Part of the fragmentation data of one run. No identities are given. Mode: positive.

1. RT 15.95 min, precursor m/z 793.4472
```text
793.9293 19%;
793.5078 7%;
793.4465 100%;
793.4152 41%;
793.3806 2%
```

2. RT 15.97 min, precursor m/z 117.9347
```text
76.9308 80%;
72.9382 26%;
72.0825 100%;
71.9303 23%;
61.0295 9%;
57.0593 32%;
56.9433 5%;
56.0537 27%;
55.9387 9%;
55.0570 76%
```

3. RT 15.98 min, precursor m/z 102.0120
```text
72.0839 12%;
60.9874 39%;
58.0663 100%;
55.9583 4%;
55.0567 7%;
53.0424 3%
```

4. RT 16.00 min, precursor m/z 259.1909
```text
181.0760 100%;
154.0665 65%;
144.8585 9%;
127.0565 20%;
91.0518 3%;
71.9574 6%
```

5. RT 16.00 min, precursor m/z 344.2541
```text
327.0835 55%;
236.0640 6%;
215.0208 17%;
210.0538 11%;
185.1319 36%;
160.1318 65%;
157.1362 31%;
157.1242 14%;
152.0585 5%;
98.9839 23%;
86.0986 100%;
69.0704 13%
```

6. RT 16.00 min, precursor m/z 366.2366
```text
325.2050 48%;
88.1086 100%
```

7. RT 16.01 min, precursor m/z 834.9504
```text
834.9549 100%;
777.3563 5%;
769.4052 14%;
755.4037 8%;
719.9097 6%;
719.8749 14%;
710.8682 9%;
691.3591 6%;
660.3946 7%;
653.8490 4%;
611.2914 36%;
597.3022 8%;
588.3041 8%;
583.2939 9%;
540.2557 5%;
523.2227 6%;
482.2702 5%;
268.1374 5%
```

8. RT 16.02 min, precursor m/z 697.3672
```text
697.3648 100%;
532.3120 6%;
532.2843 13%;
532.2550 4%;
504.2842 13%;
303.1564 6%;
303.1284 12%;
285.1265 3%;
156.0778 9%;
110.0717 10%;
86.0963 3%
```

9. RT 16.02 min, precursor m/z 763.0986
```text
763.4564 8%;
763.4277 13%;
763.3937 20%;
763.1260 6%;
763.0902 100%;
762.7878 6%;
762.7570 23%
```

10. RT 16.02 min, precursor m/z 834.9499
```text
834.9484 100%;
795.3672 3%;
777.3582 4%;
769.4108 15%;
769.3758 6%;
760.3962 7%;
755.4001 7%;
719.8710 9%;
719.8339 3%;
691.3325 5%;
660.3888 3%;
653.8611 4%;
611.2881 22%;
597.2952 7%;
588.2868 7%;
540.2611 3%;
458.2967 4%;
327.2050 3%
```

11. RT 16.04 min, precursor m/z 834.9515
```text
834.9541 100%;
795.3683 11%;
769.4377 5%;
769.4141 5%;
769.3871 15%;
719.8846 4%;
719.8470 11%;
691.3464 6%;
660.3835 6%;
653.8500 8%;
611.3055 11%;
611.2762 9%;
597.3107 4%;
588.3022 11%;
583.2785 10%;
546.7675 4%;
496.2684 5%;
280.1638 4%
```

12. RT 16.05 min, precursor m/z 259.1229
```text
259.1217 100%;
257.1060 18%;
256.1078 6%;
182.0896 5%;
181.0749 79%;
179.0580 17%;
154.0647 60%;
153.0600 9%;
128.0491 9%;
127.0535 27%;
91.0498 7%
```

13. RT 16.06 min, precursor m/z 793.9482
```text
794.2908 4%;
793.9448 100%;
793.9059 29%;
793.7698 4%;
793.4538 10%
```

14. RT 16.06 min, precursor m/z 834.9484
```text
834.9445 100%;
816.9362 11%;
795.3631 9%;
769.3890 15%;
769.3583 14%;
767.3554 22%;
767.3203 9%;
760.4028 7%;
719.8704 14%;
719.8434 11%;
691.3453 15%;
653.8674 6%;
653.8332 14%;
611.3049 21%;
597.3069 29%;
588.2860 27%;
566.2521 8%;
228.1287 14%
```

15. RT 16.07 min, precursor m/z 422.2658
```text
293.1253 19%;
259.0973 29%;
235.1476 45%;
235.1339 17%;
149.0238 33%;
149.0093 4%;
136.0747 100%;
86.1014 7%;
74.0643 9%
```

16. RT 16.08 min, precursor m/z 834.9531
```text
834.9457 100%;
795.3612 5%;
769.4139 29%;
769.3823 16%;
760.3952 18%;
719.8692 21%;
691.3582 12%;
662.8699 10%;
660.3942 17%;
653.8191 7%;
611.2887 36%;
588.3293 7%;
588.2808 24%;
565.3009 9%;
345.2117 10%;
157.0931 5%;
129.1033 9%;
86.0994 5%
```

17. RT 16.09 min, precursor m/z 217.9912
```text
200.1279 100%;
182.1122 16%;
156.1139 7%;
156.1002 19%;
152.1115 14%;
129.0544 9%;
128.1046 11%;
84.0842 31%;
70.0666 12%;
56.9683 6%;
55.0590 4%
```

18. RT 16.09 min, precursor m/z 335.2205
```text
201.1434 5%;
149.0270 13%;
140.9186 13%;
133.0651 13%;
131.0800 34%;
131.0650 29%;
130.0654 100%;
127.0064 12%;
120.0824 16%
```

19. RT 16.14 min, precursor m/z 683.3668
```text
295.1691 66%;
182.0829 100%
```

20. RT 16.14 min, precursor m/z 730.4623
```text
730.4671 100%;
712.4012 29%;
676.4345 84%;
597.4035 31%;
561.3866 40%;
561.3564 79%;
531.3691 23%;
531.3372 66%;
484.3072 30%;
448.2955 29%;
448.2830 54%;
418.2636 45%;
325.2168 56%;
307.1948 73%;
305.1674 24%;
277.1975 32%;
230.1415 21%;
212.1291 25%
```

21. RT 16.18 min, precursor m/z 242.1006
```text
224.0752 16%;
200.8654 11%;
196.1034 6%;
196.0559 19%;
195.0516 6%;
186.0701 4%;
168.0624 100%;
167.0570 35%;
141.9599 21%;
141.0515 49%;
140.0468 38%;
132.8950 6%;
97.9725 7%;
84.9600 8%;
72.9422 10%;
55.9416 4%
```

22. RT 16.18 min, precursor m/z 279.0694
```text
201.0464 15%;
149.0231 100%;
121.0291 9%;
93.0350 4%;
65.0411 4%
```

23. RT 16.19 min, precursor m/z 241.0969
```text
195.0596 17%;
195.0504 8%;
185.0772 8%;
167.0602 100%;
166.0551 5%;
140.0487 62%;
113.0371 7%
```

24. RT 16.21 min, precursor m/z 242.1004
```text
172.8514 21%;
168.0643 100%;
167.0526 37%;
164.0673 10%;
152.0445 5%;
141.9612 19%;
141.0475 39%;
120.9554 4%;
84.9619 7%;
56.9470 6%;
55.9350 15%
```

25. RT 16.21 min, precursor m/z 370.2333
```text
257.1885 100%;
257.1794 37%;
211.1462 6%;
183.1449 17%;
160.1333 5%;
144.1001 33%;
86.0979 10%;
70.0667 58%
```

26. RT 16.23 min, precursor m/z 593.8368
```text
583.2972 27%;
527.2940 86%;
509.2730 13%;
509.2507 39%;
505.2728 51%;
499.2855 51%;
482.2456 100%;
464.2631 25%;
355.0686 43%;
268.1252 37%;
221.0826 34%;
187.1445 23%;
183.1127 23%;
167.0797 29%;
132.1015 61%;
86.0949 11%;
70.0714 10%
```

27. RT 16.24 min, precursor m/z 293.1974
```text
153.0571 12%;
149.0241 59%;
148.1147 35%;
91.0562 100%;
84.9574 9%
```

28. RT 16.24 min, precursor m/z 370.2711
```text
257.1866 100%;
183.1534 8%;
160.1385 29%;
86.0994 18%;
70.0678 43%;
69.0742 5%
```

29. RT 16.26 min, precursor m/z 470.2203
```text
470.2235 27%;
331.1887 100%;
327.1522 28%;
313.1715 17%;
303.1883 30%;
301.1809 13%;
285.1876 19%;
285.1657 4%;
214.0560 4%;
169.0735 10%
```

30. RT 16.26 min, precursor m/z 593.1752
```text
593.1705 100%;
415.0349 20%;
384.9563 7%;
355.0644 41%;
355.0478 9%;
347.1049 34%;
315.1270 3%;
281.0648 8%;
281.0518 14%;
267.0000 29%;
265.0190 5%;
221.0809 16%;
192.9924 9%;
73.0491 8%
```

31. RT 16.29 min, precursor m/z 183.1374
```text
141.9602 22%;
115.0602 15%;
115.0524 16%;
113.9648 10%;
105.0373 28%;
100.9310 29%;
98.9825 30%;
97.9687 100%;
96.9352 22%;
77.0374 5%;
72.9386 18%;
71.9294 15%;
56.9461 85%;
55.9361 25%;
53.0418 9%;
51.9440 9%
```

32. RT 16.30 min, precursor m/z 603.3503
```text
603.3514 31%;
472.2524 20%;
455.2338 9%;
359.1677 36%;
342.2352 100%;
342.1525 8%;
300.1454 5%;
300.1283 5%;
234.1404 5%;
234.1267 29%;
217.0918 5%;
211.1434 32%;
183.1499 42%;
175.0819 24%;
130.0673 9%;
120.0794 15%;
86.0993 7%;
70.0665 14%
```

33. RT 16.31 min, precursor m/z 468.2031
```text
301.1802 100%;
283.1710 16%;
255.1632 10%;
231.1729 37%;
231.1386 3%;
156.0708 11%;
140.9145 5%;
121.0999 4%
```

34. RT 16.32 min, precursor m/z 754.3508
```text
754.3450 100%;
745.8167 14%;
745.3432 31%;
737.3694 14%;
723.3323 18%;
623.3094 26%;
623.2900 51%;
623.2622 18%;
583.2764 37%;
511.7360 23%;
486.2356 18%;
439.1681 16%;
421.1800 32%;
372.2047 17%;
322.1429 18%;
262.1165 53%;
225.0980 13%;
120.0784 22%
```

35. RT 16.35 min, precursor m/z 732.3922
```text
732.3818 100%;
583.2884 18%;
573.2969 9%;
532.2449 14%;
502.2220 6%;
484.2198 11%;
401.1881 14%;
401.1710 11%;
373.1841 27%;
373.1537 11%;
355.1601 7%;
173.1217 5%;
120.0856 6%
```

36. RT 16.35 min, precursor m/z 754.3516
```text
754.3618 70%;
745.8337 20%;
745.3674 40%;
737.3364 20%;
736.3768 30%;
622.2488 27%;
486.2078 24%;
441.1984 100%;
262.1299 53%;
217.0802 22%;
120.0863 4%;
120.0763 8%
```

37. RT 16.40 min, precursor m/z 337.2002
```text
337.1961 8%;
301.1769 100%;
283.1568 30%;
255.1645 50%;
229.1283 34%;
183.0697 24%;
165.0461 17%;
143.0873 11%;
135.1137 21%;
133.1027 31%;
129.0714 5%;
119.0894 15%;
95.0858 4%;
77.0412 8%
```

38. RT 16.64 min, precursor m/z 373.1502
```text
357.0722 32%;
355.1440 45%;
283.0407 15%;
268.9972 100%;
268.9843 29%;
267.9988 23%;
267.0050 57%;
252.9653 45%;
252.9472 13%;
250.9859 43%;
241.0676 9%;
224.0490 16%;
214.0577 23%;
198.0560 11%;
168.0601 12%;
166.9816 8%;
75.0454 14%;
73.0476 38%
```

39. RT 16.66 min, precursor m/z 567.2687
```text
549.3252 37%;
251.0669 100%;
213.1620 92%;
205.0948 45%;
152.0795 19%;
151.0782 58%;
84.0422 29%
```

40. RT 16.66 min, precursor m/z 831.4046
```text
831.4053 100%;
828.3929 30%;
822.4064 40%;
636.3015 39%;
636.2628 17%;
635.3198 17%;
635.2926 79%;
635.2476 13%;
630.3654 26%;
507.2478 31%;
506.2074 8%;
387.1512 82%;
359.1650 26%;
316.1313 25%;
259.1044 50%;
249.1296 22%;
183.1451 5%;
136.0737 18%
```

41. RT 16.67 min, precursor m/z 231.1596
```text
160.0914 22%;
156.8935 100%;
143.9512 21%;
128.9470 88%;
115.0548 19%;
112.8995 28%;
100.9333 20%;
97.9661 18%;
91.0508 38%;
89.9416 13%;
87.0422 12%;
86.0949 31%;
84.9608 55%;
77.0455 12%;
72.9383 11%;
65.0466 11%;
56.9436 13%;
55.9373 74%
```

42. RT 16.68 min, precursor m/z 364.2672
```text
261.0394 45%;
251.0399 44%;
244.8607 49%;
223.1415 42%;
218.0575 31%;
201.0334 30%;
194.1169 68%;
185.0541 28%;
176.0361 28%;
160.9962 35%;
147.1187 67%;
121.9921 31%;
120.0824 30%;
117.0651 60%;
95.0880 31%;
86.0981 100%;
84.9639 71%;
67.0563 37%
```

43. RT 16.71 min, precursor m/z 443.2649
```text
443.2583 64%;
312.1740 28%;
312.1564 23%;
295.1418 17%;
284.1830 27%;
284.1677 11%;
267.1436 9%;
231.1641 11%;
196.0757 46%;
185.1082 51%;
168.0817 58%;
158.0945 100%;
157.0943 24%;
144.0809 12%;
143.0743 20%;
132.1031 18%;
130.0687 18%;
86.0947 14%
```

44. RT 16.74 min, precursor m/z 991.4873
```text
991.5016 92%;
973.4441 48%;
845.4364 16%;
845.4097 6%;
845.3967 15%;
827.4058 20%;
635.2866 27%;
534.2051 8%;
359.1701 4%;
359.1581 6%;
357.2065 100%;
260.1571 7%;
147.0784 5%
```

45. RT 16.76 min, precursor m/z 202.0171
```text
184.1358 100%;
184.0904 12%;
142.9537 22%;
128.9541 16%;
128.1029 16%;
128.0079 10%;
122.9455 15%;
110.1026 44%;
97.9716 34%;
97.9367 18%;
86.0987 17%;
84.9599 25%;
84.0787 23%;
81.0645 12%;
72.9374 24%;
69.0719 19%;
56.9438 61%;
55.9390 17%
```

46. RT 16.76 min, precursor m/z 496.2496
```text
478.3088 14%;
478.2872 7%;
478.2579 11%;
357.2211 9%;
316.1282 6%;
266.0615 8%;
259.1095 8%;
231.1114 12%;
184.0746 100%;
147.0723 6%;
130.0518 9%;
120.0792 12%;
104.1034 3%;
86.0941 9%;
70.0682 4%
```

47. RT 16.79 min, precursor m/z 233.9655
```text
217.1040 57%;
216.1488 32%;
216.1219 32%;
192.9452 23%;
192.9375 58%;
173.0760 14%;
172.9349 14%;
155.0689 56%;
154.0917 27%;
128.9413 6%;
118.9245 18%;
111.0442 34%;
105.0487 11%;
100.9299 11%;
91.0545 15%;
84.9602 100%;
83.0476 10%;
71.9490 36%
```

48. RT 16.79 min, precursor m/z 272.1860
```text
156.8886 100%;
154.0549 17%;
152.9874 4%;
112.9013 18%;
84.9610 46%
```

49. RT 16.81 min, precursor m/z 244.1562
```text
226.1503 15%;
209.1179 100%;
169.8854 13%;
167.9421 33%;
163.1114 69%;
156.8933 21%;
135.1157 51%;
125.0640 11%;
121.1013 11%;
117.0711 11%;
109.0671 14%;
95.0870 10%;
93.0721 16%;
81.0764 36%;
79.0568 27%;
72.9401 14%;
67.0573 32%;
55.9385 28%
```

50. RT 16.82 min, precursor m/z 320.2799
```text
320.2769 100%;
302.2704 93%;
284.2524 21%;
266.2461 15%;
254.2487 5%;
250.8409 10%;
84.9672 11%;
74.0647 39%
```

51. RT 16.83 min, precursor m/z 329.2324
```text
253.0092 8%;
229.0929 5%;
225.0809 7%;
174.9921 13%;
172.8506 5%;
170.9863 6%;
142.1228 32%;
98.9849 100%;
80.9763 19%
```

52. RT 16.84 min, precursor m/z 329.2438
```text
172.8636 10%;
151.0430 6%;
142.1269 4%;
98.9842 100%;
80.9748 17%
```

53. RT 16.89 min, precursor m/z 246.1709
```text
228.1197 99%;
200.1148 30%;
185.0242 29%;
160.8967 13%;
130.8913 100%;
126.0950 37%;
125.8931 24%;
121.0609 12%;
88.0457 30%;
84.0808 98%;
72.0825 9%;
68.0509 35%;
56.9693 40%
```

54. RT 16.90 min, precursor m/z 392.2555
```text
392.2595 26%;
199.1507 4%;
194.1269 3%;
194.1133 4%;
171.1505 4%;
167.0330 9%;
150.0277 39%;
149.0231 100%;
121.0291 7%;
120.0817 6%;
93.0338 3%;
72.0823 7%
```

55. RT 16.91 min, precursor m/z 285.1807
```text
183.1087 14%;
155.1220 23%;
144.1000 100%;
141.9583 16%;
127.1226 17%;
98.1002 7%;
86.0993 31%;
81.0686 6%
```

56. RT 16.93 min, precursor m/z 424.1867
```text
406.2154 7%;
300.1626 29%;
298.1472 13%;
278.0303 6%;
254.0928 50%;
254.0789 100%;
236.0780 23%;
221.9635 5%;
204.9683 16%;
184.0763 5%;
156.0821 5%;
155.0726 9%;
154.0695 30%;
130.0687 25%;
127.0526 12%;
125.0232 19%
```

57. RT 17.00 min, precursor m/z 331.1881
```text
313.0312 30%;
313.0175 12%;
241.0589 27%;
231.9149 5%;
225.1213 10%;
224.9434 10%;
211.0675 20%;
195.0437 5%;
161.1351 13%;
156.8855 13%;
98.9840 100%;
93.0742 13%
```

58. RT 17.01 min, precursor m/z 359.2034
```text
359.2013 100%;
342.1035 19%;
315.1485 4%;
224.9371 3%
```

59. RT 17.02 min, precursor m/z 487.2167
```text
487.2224 26%;
441.2090 30%;
376.2029 17%;
351.0895 16%;
301.1204 10%;
263.1052 28%;
225.1181 43%;
217.0241 17%;
197.1288 100%;
129.0761 10%;
86.0957 22%
```

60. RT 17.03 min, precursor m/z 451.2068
```text
451.2122 32%;
433.1995 100%;
405.2080 18%;
405.1920 12%;
391.1563 7%;
385.0683 7%;
292.1114 6%;
285.1471 11%;
258.1373 7%;
257.1530 5%;
165.0712 4%
```

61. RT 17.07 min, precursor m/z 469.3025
```text
338.2148 11%;
338.1987 16%;
245.1943 27%;
197.1250 16%;
86.0995 100%;
86.0940 19%;
84.0480 5%
```

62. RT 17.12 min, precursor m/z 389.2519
```text
389.2491 100%;
372.0945 11%;
356.0703 41%;
282.0587 10%;
281.0555 5%;
268.0004 38%;
267.0055 9%;
266.9895 4%;
266.0170 7%;
251.9679 10%;
250.9769 4%;
250.9549 3%;
249.9822 5%;
208.0347 4%;
207.0258 7%;
133.0216 4%;
101.0569 4%;
73.0485 11%
```

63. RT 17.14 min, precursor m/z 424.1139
```text
406.1084 14%;
309.0778 5%;
291.0992 3%;
291.0775 30%;
281.9975 3%;
281.1107 5%;
278.0222 12%;
263.0851 100%;
248.9478 9%;
235.0904 12%;
234.0871 4%;
232.0683 5%;
221.9616 5%;
206.0842 16%;
205.0753 5%;
182.0607 4%;
180.0803 8%;
149.0197 5%
```

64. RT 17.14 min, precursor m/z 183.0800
```text
153.0607 11%;
140.0471 29%;
129.0624 14%;
127.0557 10%;
115.0563 33%;
115.0483 16%;
100.9301 14%;
98.9842 12%;
97.9687 39%;
96.9351 6%;
80.9756 34%;
77.0401 32%;
72.9376 26%;
71.9315 12%;
56.9445 100%;
55.9366 27%;
51.9406 9%;
51.0323 9%
```

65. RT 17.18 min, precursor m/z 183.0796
```text
181.0785 13%;
153.0667 10%;
152.0570 13%;
141.9581 17%;
128.0632 18%;
115.0530 29%;
105.0353 23%;
100.9331 17%;
98.9843 15%;
97.9701 75%;
96.9365 9%;
80.9745 13%;
77.0398 25%;
72.9393 19%;
71.9300 11%;
67.9385 7%;
56.9450 100%;
55.9372 38%
```

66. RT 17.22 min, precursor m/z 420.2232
```text
316.0929 10%;
299.1996 100%;
211.1245 4%;
191.1419 14%;
177.9556 4%;
150.0281 7%;
149.0265 8%;
147.0782 7%;
133.1008 5%
```

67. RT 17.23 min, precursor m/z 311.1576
```text
311.1596 16%;
275.2110 23%;
275.1888 31%;
221.0772 90%;
207.0310 76%;
197.0771 100%;
191.0014 30%;
186.1142 25%;
172.8978 24%;
169.0774 37%;
168.0764 42%;
159.0997 30%;
157.0833 33%;
145.1030 22%;
144.0863 26%;
144.0747 71%;
131.0797 25%;
130.0760 21%
```

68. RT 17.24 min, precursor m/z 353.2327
```text
353.2314 68%;
335.2215 100%;
289.2060 80%;
222.1315 18%;
199.1477 33%;
173.1270 46%;
171.1209 61%;
107.0872 12%;
84.9580 22%
```

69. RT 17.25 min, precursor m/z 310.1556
```text
196.0743 100%;
168.0786 72%;
167.0789 15%;
167.0685 10%;
158.0968 50%;
157.0844 40%;
156.0775 84%;
155.0558 5%;
144.0832 43%;
143.0721 40%;
139.0592 9%;
129.0751 18%;
128.0595 40%;
101.0579 16%
```

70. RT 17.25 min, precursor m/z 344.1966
```text
327.0771 89%;
182.0616 17%;
152.0636 15%;
144.0801 100%;
143.0719 20%;
128.0422 5%;
99.0970 18%;
98.9866 8%;
82.0679 7%;
77.0441 29%
```

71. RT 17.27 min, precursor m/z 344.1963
```text
327.0812 100%;
191.0124 8%;
187.1188 32%;
182.0665 71%;
156.0803 44%;
152.0602 22%;
144.0843 70%;
144.0761 63%;
127.0820 13%;
98.9815 23%;
77.0406 5%
```

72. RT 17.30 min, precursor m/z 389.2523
```text
389.2513 100%;
356.0702 21%;
282.0488 15%;
281.0515 3%;
268.0106 5%;
267.9990 26%;
267.0113 6%;
266.9943 3%;
266.0248 4%;
251.9642 9%;
250.9737 1%;
191.0025 1%;
133.0202 2%;
74.0497 4%;
73.0486 4%
```

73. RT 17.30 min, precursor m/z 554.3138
```text
544.2719 9%;
544.2472 100%;
451.3057 47%;
338.1902 27%;
319.1298 71%;
249.0936 29%;
248.1134 17%;
110.0661 15%;
86.0989 29%;
70.0659 3%
```

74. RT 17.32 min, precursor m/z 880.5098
```text
880.5004 58%;
862.5396 11%;
862.4897 19%;
749.4455 22%;
749.4119 73%;
636.3323 100%;
618.3102 7%;
608.3560 17%;
537.2835 8%;
537.2503 9%;
519.2591 15%;
441.3087 39%;
440.2265 9%;
440.2094 20%;
422.2109 11%;
422.1948 21%;
353.1837 17%;
197.1269 10%
```

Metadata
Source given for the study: vinegar
Instrument: Agilent 5977B,  TripleTOF5600
This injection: material: commercial vinegar
Title: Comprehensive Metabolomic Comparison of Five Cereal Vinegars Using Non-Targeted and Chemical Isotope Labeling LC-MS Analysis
